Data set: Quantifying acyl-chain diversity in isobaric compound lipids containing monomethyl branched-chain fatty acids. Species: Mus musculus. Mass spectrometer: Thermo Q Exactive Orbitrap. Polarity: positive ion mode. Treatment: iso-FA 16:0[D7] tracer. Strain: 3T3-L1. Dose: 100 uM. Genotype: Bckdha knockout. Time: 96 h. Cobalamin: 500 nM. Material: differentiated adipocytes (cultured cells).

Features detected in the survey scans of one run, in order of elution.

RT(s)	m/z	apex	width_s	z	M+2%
161	872.604	2.1e6	5	2	-
161	826.240	2.0e6	3	3	-
161	843.589	2.0e6	10	2	-
161	770.537	1.9e6	6	2	-
161	791.883	1.9e6	3	3	-
161	887.610	1.7e6	3	2	-
161	777.208	1.7e6	5	-	-
161	945.656	1.7e6	8	2	-
161	974.674	1.7e6	5	2	-
161	793.051	1.7e6	6	2	-
161	568.400	1.6e6	4	3	-
161	617.936	1.5e6	4	2	-
161	553.724	1.5e6	4	3	-
161	996.690	1.5e6	9	2	-
161	605.924	1.5e6	3	2	-
161	1025.708	1.4e6	6	2	-
161	414.305	1.4e6	11	-	-
161	1018.703	1.3e6	8	2	-
161	594.917	1.2e6	5	-	-
161	598.671	1.2e6	4	2	-
161	855.592	1.2e6	4	3	-
161	595.168	1.2e6	4	-	-
161	620.685	1.1e6	4	-	-
161	1040.719	1.1e6	8	2	-
161	649.455	1.1e6	6	2	-
161	547.387	1.1e6	10	-	-
161	583.910	1.0e6	6	2	-
161	840.581	1.0e6	5	3	-
161	1069.735	9.6e5	7	-	-
161	493.352	9.4e5	8	-	-
161	1048.718	9.2e5	4	-	-
161	1084.750	7.6e5	7	-	-
162	607.094	2.8e6	6	3	-
162	743.185	2.5e6	6	3	-
162	573.072	2.2e6	5	-	-
162	901.626	2.0e6	7	2	-
162	749.025	1.8e6	6	2	-
162	1003.694	1.5e6	5	2	-
162	339.174	1.3e6	7	-	-
162	1054.728	1.1e6	4	2	-
163	828.578	3.3e6	6	2	-
163	713.834	3.1e6	6	3	-
163	728.509	3.0e6	6	3	-
163	908.632	3.0e6	6	2	-
163	558.397	2.9e6	7	3	-
163	879.612	2.7e6	5	2	-
163	726.510	2.7e6	6	2	-
163	799.557	2.6e6	6	2	-
163	930.646	2.5e6	6	2	-
163	778.046	2.1e6	5	-	-
163	981.680	1.6e6	5	2	-
163	675.978	1.6e6	5	2	-
163	539.049	1.6e6	4	3	-
163	573.741	1.4e6	4	-	-
163	1032.715	1.4e6	4	2	-
163	796.555	1.3e6	4	3	-
163	811.230	1.1e6	4	3	-
163	786.551	1.1e6	7	3	-
163	524.709	1.0e6	4	-	-
163	815.903	9.5e5	3	3	-
164	631.114	3.4e6	7	3	-
164	665.136	3.3e6	7	3	-
164	699.159	3.2e6	7	3	-
164	413.211	2.9e6	10	-	-
164	857.599	2.9e6	6	2	-
164	755.531	2.6e6	7	2	-
164	653.463	2.6e6	6	2	-
164	577.744	2.5e6	6	3	-
164	704.998	2.2e6	6	-	-
164	563.068	2.2e6	6	3	-
164	733.181	2.0e6	5	-	-
164	937.654	2.0e6	7	2	-
164	543.721	1.9e6	5	3	-
164	752.528	1.7e6	6	3	-
164	747.857	1.7e6	5	3	-
164	959.667	1.7e6	6	2	-
164	551.394	1.4e6	7	-	-
164	781.879	1.3e6	5	3	-
164	1010.701	1.3e6	5	2	-
164	767.204	1.3e6	5	3	-
164	1040.224	1.3e6	6	-	-
164	801.561	1.1e6	7	-	-
164	226.180	9.9e5	11	-	-
164	602.930	9.4e5	8	-	-
164	830.578	8.9e5	5	3	-
164	1061.735	8.4e5	3	-	-
164	784.552	3.3e6	6	2	-
164	886.620	3.1e6	6	2	-
164	864.606	3.0e6	7	2	-
164	684.483	2.9e6	6	3	-
164	718.841	2.9e6	6	-	-
164	682.484	2.7e6	9	2	-
164	582.416	2.6e6	6	3	-
164	734.020	2.6e6	6	-	-
164	915.641	2.4e6	5	2	-
164	548.393	2.2e6	6	3	-
164	737.854	1.5e6	5	3	-
164	988.688	1.4e6	5	2	-
164	580.415	1.4e6	8	-	-
164	529.046	1.3e6	6	3	-
